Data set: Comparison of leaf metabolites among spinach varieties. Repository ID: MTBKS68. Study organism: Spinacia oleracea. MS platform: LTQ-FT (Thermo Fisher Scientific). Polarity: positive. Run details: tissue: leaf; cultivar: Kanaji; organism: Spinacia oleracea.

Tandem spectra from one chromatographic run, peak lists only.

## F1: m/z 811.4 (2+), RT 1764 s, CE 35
BEGIN PEAKS
• 666.1		141
• 666.8		34
• 680.2		487
• 680.9		76
• 722.8		111
• 728.1		85
• 736.7		1000
• 737.5		239
• 788.5		202
• 793.5		100
• 802.2		49
• 1065.4		52
• 1066.4		63
• 1164.6		92
• 1165.5		165
• 1166.5		57
• 1222.5		72
• 1223.6		39
END PEAKS

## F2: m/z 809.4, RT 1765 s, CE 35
BEGIN PEAKS
• 302.3		126
• 379.2		80
• 396.2		257
• 464.9		66
• 467.4		65
• 492.3		70
• 584.4		82
• 612.9		62
• 680.4		163
• 721.4		68
• 732.2		66
• 761.0		67
• 773.3		63
• 776.3		147
• 780.3		1000
• 781.3		329
• 791.4		263
• 792.3		116
END PEAKS

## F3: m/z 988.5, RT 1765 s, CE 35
BEGIN PEAKS
• 409.5		676
• 455.3		209
• 724.3		597
• 733.0		449
• 808.4		1000
• 826.2		323
• 873.2		593
END PEAKS

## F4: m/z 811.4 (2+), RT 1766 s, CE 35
BEGIN PEAKS
• 666.1		149
• 680.1		515
• 680.9		118
• 722.4		65
• 723.1		86
• 736.6		1000
• 737.4		202
• 787.8		64
• 788.5		177
• 793.1		41
• 794.0		64
• 801.9		38
• 1065.5		61
• 1066.4		66
• 1164.5		132
• 1165.5		145
• 1221.6		63
• 1222.5		56
END PEAKS

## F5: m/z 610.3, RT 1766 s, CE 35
BEGIN PEAKS
• 195.1		173
• 196.2		65
• 236.2		74
• 237.2		39
• 337.3		34
• 365.2		100
• 366.2		146
• 368.2		97
• 369.3		95
• 397.2		684
• 398.2		992
• 436.2		99
• 437.2		87
• 448.2		802
• 449.2		1000
• 577.2		78
• 578.2		394
• 592.2		48
END PEAKS

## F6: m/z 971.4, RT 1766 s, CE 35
BEGIN PEAKS
• 596.7		501
• 795.3		889
• 809.6		1000
• 840.6		260
• 845.4		630
• 894.6		796
END PEAKS

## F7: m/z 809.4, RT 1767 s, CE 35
BEGIN PEAKS
• 337.2		100
• 396.5		91
• 489.9		80
• 552.1		107
• 554.8		112
• 570.2		101
• 595.3		95
• 628.3		85
• 680.3		496
• 697.0		128
• 698.5		118
• 735.4		232
• 746.4		81
• 760.4		536
• 780.4		1000
• 781.4		591
• 791.3		615
• 793.5		102
END PEAKS

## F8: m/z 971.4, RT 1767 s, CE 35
BEGIN PEAKS
• 346.4		156
• 516.2		313
• 800.9		1000
• 838.5		697
• 839.3		341
• 869.2		741
• 911.6		456
• 951.6		111
• 953.3		133
END PEAKS

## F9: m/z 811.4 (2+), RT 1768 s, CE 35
BEGIN PEAKS
• 666.2		123
• 680.1		539
• 680.9		155
• 722.8		136
• 727.9		56
• 736.7		1000
• 737.4		269
• 788.3		157
• 788.9		56
• 793.2		62
• 794.0		66
• 1065.5		47
• 1066.5		86
• 1164.5		98
• 1165.5		134
• 1166.6		52
• 1221.7		51
• 1222.5		76
END PEAKS

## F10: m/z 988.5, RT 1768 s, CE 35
BEGIN PEAKS
• 437.3		314
• 455.8		365
• 671.7		494
• 873.4		495
• 881.4		757
• 970.5		1000
END PEAKS

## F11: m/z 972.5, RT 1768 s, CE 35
BEGIN PEAKS
• 399.2		102
• 679.0		255
• 740.5		61
• 830.0		207
• 914.4		196
• 929.1		394
• 938.8		1000
END PEAKS

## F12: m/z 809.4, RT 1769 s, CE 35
BEGIN PEAKS
• 396.2		207
• 492.4		114
• 548.9		65
• 663.6		72
• 665.4		92
• 680.2		180
• 681.4		109
• 686.4		80
• 708.0		74
• 735.5		73
• 742.6		135
• 743.4		62
• 761.0		79
• 764.4		157
• 780.4		1000
• 781.4		317
• 791.3		511
• 792.4		220
END PEAKS

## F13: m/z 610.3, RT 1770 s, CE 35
BEGIN PEAKS
• 174.2		41
• 195.1		134
• 196.2		52
• 236.3		76
• 237.3		45
• 365.2		98
• 366.2		99
• 368.2		78
• 369.2		87
• 397.2		620
• 398.2		966
• 436.0		120
• 437.1		107
• 448.2		691
• 449.2		1000
• 577.4		67
• 578.3		378
• 592.1		42
END PEAKS

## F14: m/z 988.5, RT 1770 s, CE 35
BEGIN PEAKS
• 328.2		418
• 341.2		141
• 556.3		367
• 570.3		378
• 679.4		956
• 744.3		262
• 826.3		295
• 847.6		305
• 890.2		217
• 941.4		1000
• 952.2		465
• 960.8		192
END PEAKS

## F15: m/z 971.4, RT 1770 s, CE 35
BEGIN PEAKS
• 403.6		132
• 677.3		207
• 723.2		330
• 748.3		726
• 820.0		668
• 846.5		1000
• 855.1		207
• 902.3		559
• 937.3		583
END PEAKS

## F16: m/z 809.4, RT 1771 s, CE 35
BEGIN PEAKS
• 379.2		78
• 393.2		69
• 396.3		75
• 481.9		61
• 584.4		65
• 622.4		62
• 680.5		393
• 681.4		73
• 697.4		84
• 698.5		79
• 735.4		157
• 760.3		90
• 761.5		92
• 780.5		1000
• 781.4		201
• 787.3		139
• 790.9		350
• 792.0		151
END PEAKS

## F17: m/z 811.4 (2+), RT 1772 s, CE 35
BEGIN PEAKS
• 666.3		111
• 680.2		531
• 680.8		146
• 681.5		50
• 722.8		111
• 723.5		61
• 727.9		85
• 736.8		1000
• 737.4		272
• 788.3		183
• 789.0		68
• 793.6		105
• 794.4		66
• 1066.5		71
• 1164.6		90
• 1165.5		195
• 1166.5		52
• 1222.5		76
END PEAKS

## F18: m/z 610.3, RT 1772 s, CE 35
BEGIN PEAKS
• 174.2		32
• 195.2		136
• 196.1		78
• 236.2		75
• 237.2		47
• 365.3		72
• 366.2		141
• 368.2		59
• 369.3		74
• 397.2		486
• 398.2		988
• 435.3		33
• 436.3		96
• 437.2		93
• 448.2		478
• 449.2		1000
• 578.3		322
• 593.2		50
END PEAKS

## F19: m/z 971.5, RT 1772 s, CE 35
BEGIN PEAKS
• 548.8		45
• 756.3		177
• 794.3		131
• 795.3		61
• 835.8		873
• 883.6		749
• 887.7		130
• 894.1		59
• 895.8		119
• 901.0		219
• 942.5		1000
• 946.8		326
• 953.7		52
END PEAKS

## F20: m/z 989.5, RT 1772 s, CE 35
BEGIN PEAKS
• 409.6		487
• 438.2		269
• 680.3		1000
• 779.2		445
• 795.2		161
• 827.3		541
• 970.8		642
END PEAKS

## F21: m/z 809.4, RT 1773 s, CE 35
BEGIN PEAKS
• 464.4		70
• 492.3		103
• 566.2		78
• 624.5		70
• 647.5		79
• 680.1		106
• 681.2		149
• 697.6		223
• 721.7		65
• 735.6		118
• 736.5		69
• 764.6		60
• 769.1		76
• 780.2		1000
• 781.4		455
• 790.4		363
• 791.3		195
• 792.5		60
END PEAKS

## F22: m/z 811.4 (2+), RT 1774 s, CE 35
BEGIN PEAKS
• 666.2		115
• 667.0		50
• 680.2		565
• 680.9		154
• 722.8		103
• 723.5		50
• 728.1		71
• 736.7		1000
• 737.4		271
• 788.5		235
• 793.6		86
• 1065.4		47
• 1066.4		82
• 1164.5		79
• 1165.5		186
• 1166.6		50
• 1221.6		32
• 1222.6		86
END PEAKS

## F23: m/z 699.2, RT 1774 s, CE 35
BEGIN PEAKS
• 260.1		78
• 314.0		42
• 317.1		20
• 331.1		58
• 332.2		45
• 335.1		26
• 347.1		1000
• 353.0		144
END PEAKS

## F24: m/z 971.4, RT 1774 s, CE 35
BEGIN PEAKS
• 460.7		206
• 558.6		409
• 566.7		304
• 702.0		87
• 741.9		175
• 759.6		111
• 773.9		110
• 836.1		261
• 837.6		107
• 902.0		212
• 903.2		102
• 908.8		756
• 909.7		589
• 912.1		1000
END PEAKS

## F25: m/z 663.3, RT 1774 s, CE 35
BEGIN PEAKS
• 299.3		22
• 401.2		48
• 448.2		144
• 474.2		126
• 492.0		97
• 506.2		189
• 571.2		23
• 587.2		40
• 595.2		54
• 603.1		26
• 613.2		151
• 627.2		72
• 631.2		1000
• 645.3		27
END PEAKS

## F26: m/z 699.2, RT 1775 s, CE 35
BEGIN PEAKS
• 260.1		91
• 271.0		21
• 299.2		23
• 314.0		48
• 331.1		62
• 332.1		52
• 335.1		26
• 347.1		1000
• 353.0		135
END PEAKS

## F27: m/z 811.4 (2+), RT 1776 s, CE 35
BEGIN PEAKS
• 666.2		135
• 679.8		127
• 680.5		541
• 722.7		138
• 723.4		86
• 728.1		72
• 736.8		1000
• 737.4		279
• 788.2		188
• 789.0		60
• 793.6		114
• 1065.5		59
• 1066.5		72
• 1164.5		84
• 1165.5		165
• 1166.5		61
• 1221.5		43
• 1222.4		85
END PEAKS

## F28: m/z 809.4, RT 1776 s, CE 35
BEGIN PEAKS
• 305.1		72
• 550.1		67
• 575.9		58
• 647.6		88
• 679.0		107
• 680.6		230
• 681.4		126
• 697.5		156
• 746.3		99
• 755.5		58
• 760.4		117
• 761.7		55
• 764.5		65
• 780.4		1000
• 781.3		132
• 790.5		164
• 791.4		487
• 792.8		129
END PEAKS

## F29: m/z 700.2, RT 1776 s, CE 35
BEGIN PEAKS
• 260.1		109
• 261.1		72
• 299.1		22
• 314.1		58
• 315.2		47
• 331.1		66
• 332.1		96
• 333.1		39
• 335.1		24
• 336.0		22
• 347.1		1000
• 348.1		972
• 353.0		163
• 354.0		135
END PEAKS

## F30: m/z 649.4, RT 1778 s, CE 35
BEGIN PEAKS
• 275.1		135
• 293.2		105
• 329.1		264
• 329.9		110
• 345.2		1000
• 455.3		68
• 469.5		88
• 473.4		220
• 480.0		175
• 484.9		85
• 573.2		135
• 586.6		82
• 616.1		65
• 625.4		56
• 628.4		87
• 631.0		424
• 634.2		84
• 635.3		93
END PEAKS

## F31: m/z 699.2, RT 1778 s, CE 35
BEGIN PEAKS
• 260.1		100
• 299.0		22
• 314.0		50
• 331.0		64
• 332.1		44
• 335.0		29
• 347.1		1000
• 353.0		150
END PEAKS

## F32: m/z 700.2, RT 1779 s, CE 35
BEGIN PEAKS
• 260.0		100
• 261.2		80
• 299.1		24
• 300.1		24
• 314.2		47
• 315.1		51
• 331.1		59
• 332.1		110
• 333.1		39
• 335.0		24
• 347.1		1000
• 348.1		924
• 353.1		149
• 354.0		141
END PEAKS

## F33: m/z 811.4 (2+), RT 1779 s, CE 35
BEGIN PEAKS
• 308.2		46
• 666.4		165
• 680.2		578
• 681.0		144
• 723.0		205
• 727.8		35
• 728.7		46
• 736.8		1000
• 737.5		353
• 788.5		217
• 793.7		146
• 995.3		37
• 1065.5		34
• 1066.5		85
• 1164.5		97
• 1165.5		225
• 1166.5		91
• 1222.7		91
END PEAKS

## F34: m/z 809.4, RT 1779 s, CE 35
BEGIN PEAKS
• 362.4		93
• 397.3		157
• 464.1		152
• 565.0		108
• 664.1		118
• 664.9		269
• 680.4		468
• 681.3		100
• 697.4		337
• 742.4		137
• 764.5		111
• 765.4		132
• 780.4		1000
• 781.4		415
• 788.7		122
• 790.4		249
• 791.4		552
• 792.3		102
END PEAKS

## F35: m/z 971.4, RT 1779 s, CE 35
BEGIN PEAKS
• 494.6		308
• 503.5		136
• 619.2		1000
• 669.5		107
• 781.3		389
• 829.3		454
• 874.6		624
• 891.3		172
• 894.6		242
• 907.9		517
• 914.5		212
• 915.5		372
• 926.3		392
END PEAKS

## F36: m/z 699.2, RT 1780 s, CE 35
BEGIN PEAKS
• 260.1		93
• 289.1		23
• 314.0		51
• 317.1		20
• 331.0		66
• 332.1		39
• 335.0		24
• 347.1		1000
• 353.0		149
END PEAKS

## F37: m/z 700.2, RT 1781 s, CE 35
BEGIN PEAKS
• 260.0		95
• 261.2		75
• 299.1		24
• 314.1		44
• 315.1		50
• 331.0		72
• 332.1		98
• 333.2		42
• 336.1		26
• 347.1		950
• 348.1		1000
• 353.0		156
• 354.1		132
END PEAKS

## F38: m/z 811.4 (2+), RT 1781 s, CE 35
BEGIN PEAKS
• 666.3		202
• 680.2		548
• 680.9		145
• 722.7		143
• 723.4		46
• 727.7		48
• 736.7		1000
• 737.5		263
• 788.3		191
• 788.9		58
• 793.5		136
• 1065.5		39
• 1066.4		55
• 1164.5		98
• 1165.5		191
• 1166.6		63
• 1221.5		59
• 1222.5		71
END PEAKS

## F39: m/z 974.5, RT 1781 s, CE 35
BEGIN PEAKS
• 328.2		191
• 794.4		216
• 833.3		266
• 854.4		1000
• 913.5		862
• 943.3		382
END PEAKS

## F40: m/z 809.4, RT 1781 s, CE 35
BEGIN PEAKS
• 240.1		184
• 395.5		117
• 541.9		234
• 549.3		192
• 566.6		148
• 583.3		155
• 652.4		125
• 678.5		192
• 680.5		455
• 686.2		175
• 718.5		114
• 743.1		174
• 765.4		155
• 780.4		1000
• 781.4		511
• 790.3		203
• 791.3		473
• 792.2		379
END PEAKS

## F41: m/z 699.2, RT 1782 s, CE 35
BEGIN PEAKS
• 260.1		87
• 299.1		20
• 314.1		45
• 331.1		57
• 332.1		34
• 335.0		31
• 347.1		1000
• 353.1		136
END PEAKS

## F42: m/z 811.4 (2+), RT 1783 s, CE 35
BEGIN PEAKS
• 666.2		177
• 666.9		53
• 680.2		551
• 680.9		185
• 722.8		132
• 723.5		61
• 727.8		42
• 736.7		1000
• 737.4		270
• 788.5		216
• 793.6		91
• 995.5		44
• 1065.5		48
• 1066.5		65
• 1164.7		109
• 1165.5		182
• 1166.5		44
• 1222.5		79
END PEAKS

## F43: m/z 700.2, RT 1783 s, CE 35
BEGIN PEAKS
• 260.1		79
• 261.1		103
• 272.1		20
• 289.1		40
• 297.2		24
• 299.1		25
• 300.1		22
• 314.0		68
• 315.1		53
• 331.0		70
• 332.1		71
• 333.2		28
• 335.1		33
• 335.9		26
• 347.1		910
• 348.1		1000
• 353.1		146
• 354.1		139
END PEAKS

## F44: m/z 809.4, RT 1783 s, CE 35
BEGIN PEAKS
• 379.2		64
• 492.3		32
• 509.7		34
• 566.8		38
• 633.5		35
• 680.3		234
• 697.4		61
• 715.8		140
• 760.8		124
• 761.7		33
• 775.4		35
• 777.3		73
• 780.3		1000
• 781.5		415
• 788.4		115
• 790.4		95
• 791.5		434
• 792.5		54
END PEAKS

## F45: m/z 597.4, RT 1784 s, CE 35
BEGIN PEAKS
• 221.0		105
• 222.3		264
• 312.4		68
• 383.5		106
• 386.2		91
• 398.1		71
• 441.5		201
• 450.1		50
• 477.3		68
• 482.5		46
• 495.1		179
• 503.1		350
• 505.2		82
• 514.8		188
• 563.6		1000
• 566.6		28
END PEAKS

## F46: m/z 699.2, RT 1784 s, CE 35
BEGIN PEAKS
• 260.1		105
• 289.2		28
• 299.0		22
• 314.2		54
• 331.0		54
• 332.2		37
• 335.0		21
• 347.1		1000
• 353.1		135
END PEAKS

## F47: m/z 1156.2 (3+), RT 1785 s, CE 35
BEGIN PEAKS
• 1064.7		165
• 1068.5		165
• 1084.6		174
• 1088.0		180
• 1093.9		328
• 1107.2		275
• 1111.6		352
• 1117.3		582
• 1117.9		238
• 1120.8		390
• 1123.2		750
• 1126.7		1000
• 1132.6		281
• 1135.6		544
• 1141.2		332
• 1396.8		168
• 1502.3		536
• 1640.2		170
END PEAKS

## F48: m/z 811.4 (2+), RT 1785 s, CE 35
BEGIN PEAKS
• 666.3		160
• 680.2		571
• 681.0		138
• 722.7		124
• 723.4		47
• 727.8		53
• 736.7		1000
• 737.4		234
• 788.3		169
• 789.0		65
• 793.4		98
• 794.2		49
• 1065.5		49
• 1066.4		72
• 1164.5		98
• 1165.5		167
• 1221.5		41
• 1222.5		69
END PEAKS

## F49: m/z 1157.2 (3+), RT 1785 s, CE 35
BEGIN PEAKS
• 1070.6		158
• 1080.4		140
• 1085.9		146
• 1088.5		220
• 1094.1		651
• 1107.7		231
• 1112.2		198
• 1117.5		432
• 1118.1		373
• 1121.3		222
• 1123.7		1000
• 1127.0		731
• 1135.8		273
• 1141.3		189
• 1142.1		259
• 1396.4		165
• 1502.6		506
• 1640.5		190
END PEAKS

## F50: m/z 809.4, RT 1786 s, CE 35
BEGIN PEAKS
• 379.3		91
• 396.1		109
• 492.8		117
• 566.5		93
• 569.2		102
• 680.3		308
• 681.4		365
• 697.5		101
• 721.6		132
• 735.3		193
• 760.5		215
• 765.3		130
• 773.4		94
• 780.5		1000
• 781.4		206
• 790.6		504
• 791.4		432
• 792.4		155
END PEAKS

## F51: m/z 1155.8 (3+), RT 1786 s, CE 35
BEGIN PEAKS
• 1070.7		165
• 1078.5		273
• 1088.3		238
• 1093.5		480
• 1103.4		168
• 1107.3		148
• 1108.4		177
• 1111.5		191
• 1113.5		165
• 1117.5		520
• 1120.8		294
• 1123.2		1000
• 1126.7		938
• 1135.5		433
• 1141.3		174
• 1395.7		219
• 1502.0		344
• 1502.7		244
END PEAKS

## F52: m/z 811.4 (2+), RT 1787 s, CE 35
BEGIN PEAKS
• 666.2		157
• 666.8		36
• 680.4		663
• 681.3		42
• 722.8		135
• 727.8		41
• 736.8		1000
• 737.5		301
• 788.3		137
• 789.0		51
• 793.6		92
• 994.4		36
• 1065.4		59
• 1066.5		76
• 1164.5		98
• 1165.5		228
• 1166.6		66
• 1222.5		84
END PEAKS

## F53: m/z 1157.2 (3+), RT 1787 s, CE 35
BEGIN PEAKS
• 1071.1		134
• 1085.8		141
• 1088.9		127
• 1093.9		239
• 1107.9		146
• 1111.8		223
• 1114.2		125
• 1117.7		443
• 1118.8		200
• 1121.0		156
• 1123.6		1000
• 1127.1		767
• 1133.1		134
• 1135.9		131
• 1141.6		178
• 1502.8		348
• 1552.5		135
• 1640.8		123
END PEAKS

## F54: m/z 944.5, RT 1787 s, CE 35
BEGIN PEAKS
• 408.7		132
• 764.7		244
• 813.7		1000
• 930.2		94
END PEAKS

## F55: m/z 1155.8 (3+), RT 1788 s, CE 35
BEGIN PEAKS
• 1079.2		202
• 1081.8		165
• 1084.5		303
• 1089.8		225
• 1093.6		336
• 1107.5		187
• 1111.7		232
• 1114.0		201
• 1115.1		190
• 1117.5		1000
• 1118.7		180
• 1120.9		253
• 1123.2		693
• 1126.7		679
• 1131.8		210
• 1135.7		271
• 1141.2		539
• 1502.0		558
END PEAKS

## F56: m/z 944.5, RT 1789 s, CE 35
BEGIN PEAKS
• 303.1		1000
• 363.4		339
• 782.4		725
END PEAKS

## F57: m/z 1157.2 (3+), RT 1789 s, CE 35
BEGIN PEAKS
• 1074.6		187
• 1078.4		224
• 1079.3		186
• 1085.8		190
• 1088.6		223
• 1094.0		355
• 1107.7		198
• 1112.3		282
• 1117.5		387
• 1118.3		401
• 1121.1		258
• 1123.3		413
• 1124.0		684
• 1127.1		1000
• 1133.0		330
• 1141.4		190
• 1502.5		234
• 1503.3		189
END PEAKS

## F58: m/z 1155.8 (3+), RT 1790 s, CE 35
BEGIN PEAKS
• 677.3		207
• 1052.8		179
• 1055.4		203
• 1064.2		187
• 1084.0		247
• 1093.1		352
• 1101.3		177
• 1108.3		244
• 1111.1		270
• 1116.7		529
• 1120.3		510
• 1122.9		426
• 1126.2		1000
• 1129.3		174
• 1140.8		328
• 1496.9		174
• 1501.7		435
• 1550.5		218
END PEAKS

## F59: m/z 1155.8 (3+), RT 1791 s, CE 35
BEGIN PEAKS
• 1046.2		211
• 1047.2		177
• 1055.5		215
• 1078.7		228
• 1082.0		177
• 1087.8		291
• 1093.7		438
• 1107.4		205
• 1108.7		203
• 1117.4		915
• 1120.6		299
• 1123.2		1000
• 1126.8		598
• 1135.5		368
• 1141.1		447
• 1395.4		198
• 1396.0		192
• 1684.5		225
END PEAKS

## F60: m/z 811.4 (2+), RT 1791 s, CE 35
BEGIN PEAKS
• 666.5		136
• 680.2		510
• 680.9		129
• 722.8		124
• 723.5		40
• 727.8		45
• 736.7		1000
• 737.4		301
• 788.3		177
• 789.0		80
• 793.7		100
• 995.5		45
• 1065.5		46
• 1066.5		60
• 1164.5		93
• 1165.5		187
• 1166.5		52
• 1222.5		70
END PEAKS

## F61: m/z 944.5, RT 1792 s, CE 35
BEGIN PEAKS
• 817.3		1000
• 878.2		878
• 926.5		570
END PEAKS

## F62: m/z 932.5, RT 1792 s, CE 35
BEGIN PEAKS
• 489.1		112
• 490.0		112
• 562.2		80
• 638.2		125
• 705.2		95
• 708.5		142
• 714.9		265
• 829.8		104
• 833.3		124
• 837.6		156
• 859.9		625
• 860.7		144
• 884.7		134
• 892.4		171
• 898.4		1000
• 903.5		110
• 905.7		115
• 911.4		161
END PEAKS

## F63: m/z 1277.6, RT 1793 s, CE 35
BEGIN PEAKS
• 933.9		119
• 1215.5		24
• 1217.3		1000
END PEAKS

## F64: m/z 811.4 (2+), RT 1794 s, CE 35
BEGIN PEAKS
• 666.6		111
• 680.2		440
• 681.0		149
• 722.8		115
• 723.5		32
• 728.0		62
• 736.9		1000
• 738.0		40
• 788.5		194
• 793.7		81
• 995.4		35
• 1065.5		43
• 1066.5		53
• 1164.5		98
• 1165.5		173
• 1166.5		58
• 1221.8		35
• 1222.6		58
END PEAKS

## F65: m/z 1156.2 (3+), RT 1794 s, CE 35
BEGIN PEAKS
• 1054.6		435
• 1079.4		341
• 1093.1		950
• 1103.2		352
• 1104.7		506
• 1108.6		719
• 1111.1		446
• 1113.6		473
• 1116.6		681
• 1117.3		831
• 1120.4		479
• 1122.7		1000
• 1123.3		315
• 1126.0		684
• 1131.8		393
• 1137.7		365
• 1395.2		417
• 1501.5		593
END PEAKS

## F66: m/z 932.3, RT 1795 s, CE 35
BEGIN PEAKS
• 489.1		218
• 645.9		228
• 675.9		181
• 692.1		120
• 714.8		111
• 767.0		273
• 788.1		115
• 800.2		124
• 832.3		121
• 854.5		158
• 855.6		181
• 860.6		708
• 861.7		420
• 885.2		113
• 896.7		199
• 897.6		141
• 898.8		1000
• 899.6		173
END PEAKS

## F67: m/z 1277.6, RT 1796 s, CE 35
BEGIN PEAKS
• 871.6		197
• 1094.2		126
• 1237.8		1000
END PEAKS

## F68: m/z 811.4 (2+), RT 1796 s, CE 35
BEGIN PEAKS
• 666.3		174
• 680.2		506
• 680.9		122
• 722.8		117
• 723.6		50
• 727.9		29
• 728.6		55
• 736.8		1000
• 737.5		172
• 788.4		188
• 789.4		52
• 793.1		32
• 794.0		91
• 1066.5		71
• 1164.4		53
• 1165.5		157
• 1166.5		69
• 1222.5		66
END PEAKS

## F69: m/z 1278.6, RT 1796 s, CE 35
BEGIN PEAKS
• 849.5		778
• 1229.5		1000
END PEAKS

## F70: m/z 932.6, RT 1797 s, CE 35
BEGIN PEAKS
• 688.2		61
• 708.9		55
• 710.3		86
• 748.4		57
• 804.2		62
• 820.2		66
• 827.8		83
• 837.4		121
• 843.3		48
• 855.3		75
• 861.3		226
• 876.8		57
• 884.4		86
• 885.6		57
• 894.5		63
• 898.8		1000
• 899.5		173
• 911.5		50
END PEAKS

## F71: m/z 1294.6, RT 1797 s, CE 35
BEGIN PEAKS
• 885.4		1000
• 1114.1		711
• 1238.9		421
• 1246.2		595
END PEAKS

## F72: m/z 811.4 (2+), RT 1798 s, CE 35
BEGIN PEAKS
• 666.1		143
• 679.8		140
• 680.4		486
• 723.0		129
• 728.0		68
• 736.8		1000
• 737.4		269
• 788.5		189
• 793.2		57
• 794.0		95
• 995.4		36
• 1065.4		43
• 1066.5		65
• 1164.6		95
• 1165.5		162
• 1166.6		48
• 1221.7		49
• 1222.5		86
END PEAKS

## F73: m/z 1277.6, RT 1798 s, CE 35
BEGIN PEAKS
• 939.5		1000
END PEAKS

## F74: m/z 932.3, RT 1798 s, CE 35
BEGIN PEAKS
• 405.4		150
• 446.5		139
• 743.5		261
• 760.8		310
• 790.5		166
• 793.3		224
• 828.2		566
• 829.7		167
• 837.5		330
• 846.0		149
• 860.1		153
• 861.4		485
• 865.8		266
• 866.6		195
• 898.4		1000
• 899.0		905
• 911.1		571
• 915.2		171
END PEAKS
